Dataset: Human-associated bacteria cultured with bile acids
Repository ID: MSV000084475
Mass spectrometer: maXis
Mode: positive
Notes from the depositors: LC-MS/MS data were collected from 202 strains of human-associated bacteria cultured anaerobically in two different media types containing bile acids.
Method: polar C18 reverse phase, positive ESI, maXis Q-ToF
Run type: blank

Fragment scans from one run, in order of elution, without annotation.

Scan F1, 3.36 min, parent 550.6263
INTENSE, >50%: [195.115; 205.104; 207.027; 225.120; 235.100; 305.988; 414.954; 469.681; 505.081; 539.650]

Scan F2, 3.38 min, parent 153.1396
INTENSE, >50%: [153.139]
MODERATE, 10-50%: [98.061; 114.051]
FAINT, <10%: [83.060; 92.064; 106.980; 110.061; 113.948; 117.931; 129.021]

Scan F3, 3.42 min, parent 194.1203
INTENSE, >50%: [135.044]
MODERATE, 10-50%: [107.049; 136.045; 194.118]
FAINT, <10%: [79.058; 84.935; 105.051; 110.979; 131.978; 133.970]

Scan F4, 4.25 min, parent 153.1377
INTENSE, >50%: [153.139]
MODERATE, 10-50%: [97.081; 125.108; 133.004]
FAINT, <10%: [81.052; 103.010; 106.060; 110.032; 124.019; 137.109]

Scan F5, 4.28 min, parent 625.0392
INTENSE, >50%: [622.030]
MODERATE, 10-50%: [540.006; 623.032]
FAINT, <10%: [331.955; 393.971; 415.972; 455.985; 475.997; 477.990; 558.016]

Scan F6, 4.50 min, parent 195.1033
INTENSE, >50%: [107.049; 135.045]
MODERATE, 10-50%: [84.957; 136.050; 141.141]
FAINT, <10%: [108.055; 125.023; 134.986; 154.948; 162.082]

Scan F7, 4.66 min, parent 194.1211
INTENSE, >50%: [135.043]
MODERATE, 10-50%: [91.052; 107.049]
FAINT, <10%: [90.904; 98.101; 105.006; 110.976; 136.049; 136.927; 188.986]

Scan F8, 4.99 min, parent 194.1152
INTENSE, >50%: [107.050; 135.044]
MODERATE, 10-50%: [136.049]
FAINT, <10%: [79.996; 99.027; 100.934; 107.933; 111.013; 139.016; 172.954]

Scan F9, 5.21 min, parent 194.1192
INTENSE, >50%: [107.049; 135.043]
MODERATE, 10-50%: [108.051]
FAINT, <10%: [79.056; 95.089; 109.031; 138.073; 145.947; 149.048; 149.939]

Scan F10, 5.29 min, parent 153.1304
INTENSE, >50%: [84.964; 96.078; 97.078; 98.975; 99.054; 112.096; 116.936; 125.113; 136.019]
MODERATE, 10-50%: [107.084]

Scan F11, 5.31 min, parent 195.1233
INTENSE, >50%: [107.049; 135.045]
MODERATE, 10-50%: [136.051]
FAINT, <10%: [76.973; 91.055; 125.992; 133.018; 163.061; 180.074; 193.009]

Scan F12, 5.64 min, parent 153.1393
INTENSE, >50%: [153.141]
MODERATE, 10-50%: [94.043; 125.106]
FAINT, <10%: [96.079; 106.067; 109.079; 111.093; 112.020; 126.054; 126.112]

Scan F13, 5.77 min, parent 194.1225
INTENSE, >50%: [107.049; 135.045]
MODERATE, 10-50%: [186.937]
FAINT, <10%: [85.079; 105.071; 115.921; 124.087; 128.894; 140.948; 162.929]

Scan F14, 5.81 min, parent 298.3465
INTENSE, >50%: [298.350]
MODERATE, 10-50%: [186.222]
FAINT, <10%: [132.983; 139.006; 175.968; 184.868; 187.223; 208.880; 255.135; 284.116]

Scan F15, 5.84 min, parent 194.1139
INTENSE, >50%: [107.049; 135.045]
MODERATE, 10-50%: [108.052; 113.965; 122.079; 134.070; 136.049; 136.084; 177.913]
FAINT, <10%: [172.954]

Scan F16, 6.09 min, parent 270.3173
INTENSE, >50%: [270.318]
MODERATE, 10-50%: [81.068]
FAINT, <10%: [125.105; 128.947; 152.100; 174.028; 184.213; 186.220; 213.132; 229.933]

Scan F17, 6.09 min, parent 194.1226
INTENSE, >50%: [135.044]
MODERATE, 10-50%: [107.049; 194.119]
FAINT, <10%: [96.994; 107.087; 136.987; 156.889; 172.952; 178.139; 187.014]

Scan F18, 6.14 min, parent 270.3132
INTENSE, >50%: [270.317]
MODERATE, 10-50%: [186.224]
FAINT, <10%: [93.068; 99.084; 102.124; 164.078; 185.213; 186.117; 249.086; 255.049]

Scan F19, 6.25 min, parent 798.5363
INTENSE, >50%: [184.073; 538.519]
MODERATE, 10-50%: [181.089; 254.245; 312.294; 406.814; 424.670; 459.963; 539.528; 547.058]

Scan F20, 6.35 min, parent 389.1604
INTENSE, >50%: [211.025; 229.034; 247.049; 287.057; 323.075]
MODERATE, 10-50%: [91.055; 184.892; 230.040; 270.044; 305.065]

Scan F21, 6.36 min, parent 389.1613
INTENSE, >50%: [91.054; 229.037; 247.044; 287.056]
MODERATE, 10-50%: [90.977; 211.026; 248.047; 253.081; 305.063; 323.077]

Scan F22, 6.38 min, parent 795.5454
INTENSE, >50%: [538.521; 795.550]
MODERATE, 10-50%: [184.072; 312.285; 539.527]
FAINT, <10%: [95.086; 164.933; 239.883; 240.865; 341.205]

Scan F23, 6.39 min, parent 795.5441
INTENSE, >50%: [538.521; 539.525; 795.545]
MODERATE, 10-50%: [312.291; 329.215; 363.997; 395.769; 520.496; 538.457; 540.524]

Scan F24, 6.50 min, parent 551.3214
INTENSE, >50%: [551.321]
MODERATE, 10-50%: [176.083; 256.956; 549.381]
FAINT, <10%: [161.137; 241.048; 355.061; 447.280; 468.122; 493.000]

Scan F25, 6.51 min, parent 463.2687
INTENSE, >50%: [463.266]
MODERATE, 10-50%: [90.978; 184.073; 187.036; 222.043; 225.038; 266.992; 299.160; 331.753; 351.307]

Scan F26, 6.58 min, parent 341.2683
INTENSE, >50%: [341.267]
MODERATE, 10-50%: [165.072; 184.077]
FAINT, <10%: [92.946; 95.074; 97.064; 110.104; 192.185; 249.268; 326.146]

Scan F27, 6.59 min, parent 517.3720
INTENSE, >50%: [517.373]
MODERATE, 10-50%: [315.195]
FAINT, <10%: [79.054; 90.977; 97.065; 142.902; 184.889; 190.921; 214.929; 255.962]

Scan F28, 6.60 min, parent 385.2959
INTENSE, >50%: [385.292]
MODERATE, 10-50%: [225.048]
FAINT, <10%: [104.986; 118.973; 133.065; 149.047; 185.020; 287.245; 341.205; 366.117]

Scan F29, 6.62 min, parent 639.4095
INTENSE, >50%: [639.410]
MODERATE, 10-50%: [115.963]
FAINT, <10%: [99.044; 139.983; 184.076; 203.099; 265.112; 345.268; 588.381; 637.104]

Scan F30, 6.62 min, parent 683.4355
INTENSE, >50%: [683.430]
MODERATE, 10-50%: [91.054; 186.085; 245.070; 264.271; 321.134; 366.941; 468.070; 623.030; 679.669]

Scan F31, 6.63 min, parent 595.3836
INTENSE, >50%: [595.383]
FAINT, <10%: [82.021; 102.094; 156.080; 170.086; 184.884; 213.050; 217.072; 246.837; 357.141]

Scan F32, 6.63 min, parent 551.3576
INTENSE, >50%: [551.354]
FAINT, <10%: [123.116; 135.085; 195.068; 255.180; 292.872; 299.357; 305.811; 317.117; 549.332]

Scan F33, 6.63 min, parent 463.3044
INTENSE, >50%: [463.303]
FAINT, <10%: [185.064; 207.035; 217.885; 335.141; 359.814; 385.816; 438.378; 460.294; 461.362]

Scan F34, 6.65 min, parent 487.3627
INTENSE, >50%: [487.358]
MODERATE, 10-50%: [485.331]
FAINT, <10%: [114.919; 158.966; 196.929; 224.005; 256.256; 320.860; 346.789; 384.214]

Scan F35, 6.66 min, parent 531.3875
INTENSE, >50%: [531.389]
FAINT, <10%: [82.943; 222.045; 283.258; 298.954; 301.109; 323.124; 329.768; 417.000; 529.346]

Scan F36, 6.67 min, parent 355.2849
INTENSE, >50%: [355.281]
MODERATE, 10-50%: [77.006; 83.084; 101.042; 115.058; 133.068; 149.066]
FAINT, <10%: [89.008; 92.949; 119.059]

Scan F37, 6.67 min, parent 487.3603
INTENSE, >50%: [487.360]
FAINT, <10%: [128.956; 137.024; 184.075; 196.925; 207.969; 213.046; 321.241; 396.126; 485.475]

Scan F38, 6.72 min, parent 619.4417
INTENSE, >50%: [540.007]
MODERATE, 10-50%: [331.954; 393.973; 455.988; 475.990; 477.991; 558.021; 619.438]
FAINT, <10%: [351.958; 541.004]

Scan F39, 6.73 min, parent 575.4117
INTENSE, >50%: [575.415]
FAINT, <10%: [128.956; 132.961; 135.117; 250.178; 349.161; 371.168; 407.206; 483.011; 551.143]

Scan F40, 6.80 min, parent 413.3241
INTENSE, >50%: [413.323]
FAINT, <10%: [95.049; 123.046; 175.089; 216.891; 227.200; 268.169; 301.133; 340.822; 411.289]

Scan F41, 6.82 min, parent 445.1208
INTENSE, >50%: [443.334]
MODERATE, 10-50%: [91.059; 149.046; 324.986; 359.025]
FAINT, <10%: [147.071; 151.041; 167.055; 184.889; 341.021]

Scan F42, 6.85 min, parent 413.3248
INTENSE, >50%: [413.321]
MODERATE, 10-50%: [90.976]
FAINT, <10%: [143.092; 154.003; 184.889; 211.204; 264.270; 284.880; 295.938; 343.221]

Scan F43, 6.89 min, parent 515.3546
INTENSE, >50%: [515.357]
MODERATE, 10-50%: [159.967; 206.128; 244.132; 252.967; 413.298; 428.951; 447.316; 513.318]
FAINT, <10%: [201.169]

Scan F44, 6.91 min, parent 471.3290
INTENSE, >50%: [471.332]
MODERATE, 10-50%: [200.952; 240.233; 256.030; 332.933; 469.345]
FAINT, <10%: [111.077; 117.992; 393.090; 469.496]

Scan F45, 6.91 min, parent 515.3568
INTENSE, >50%: [515.353]
MODERATE, 10-50%: [82.943; 128.950; 512.510]
FAINT, <10%: [90.976; 220.863; 283.268; 321.197; 347.201; 436.292]

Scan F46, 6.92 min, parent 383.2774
INTENSE, >50%: [383.278]
FAINT, <10%: [179.067; 184.074; 215.023; 222.151; 230.029; 271.203; 294.790; 297.147; 381.150]

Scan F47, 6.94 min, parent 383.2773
INTENSE, >50%: [383.276]
MODERATE, 10-50%: [162.914]
FAINT, <10%: [85.102; 95.084; 149.057; 173.022; 254.923; 262.016; 281.069; 323.183]

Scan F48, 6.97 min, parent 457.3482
INTENSE, >50%: [457.350]
MODERATE, 10-50%: [184.889]
FAINT, <10%: [109.064; 220.890; 226.220; 251.913; 262.138; 269.085; 363.792; 455.365]

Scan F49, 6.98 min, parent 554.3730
INTENSE, >50%: [554.376]
MODERATE, 10-50%: [223.062; 251.095; 280.900; 283.264; 311.298; 312.294; 551.625; 552.633]
FAINT, <10%: [295.160]

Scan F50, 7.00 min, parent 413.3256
INTENSE, >50%: [413.327]
MODERATE, 10-50%: [145.989; 161.023; 237.133; 242.857; 371.171; 408.152]
FAINT, <10%: [80.946; 353.165; 364.183]

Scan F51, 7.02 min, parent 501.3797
INTENSE, >50%: [501.376]
MODERATE, 10-50%: [90.976; 158.964; 184.888]
FAINT, <10%: [82.945; 83.060; 247.915; 252.874; 307.228; 499.323]
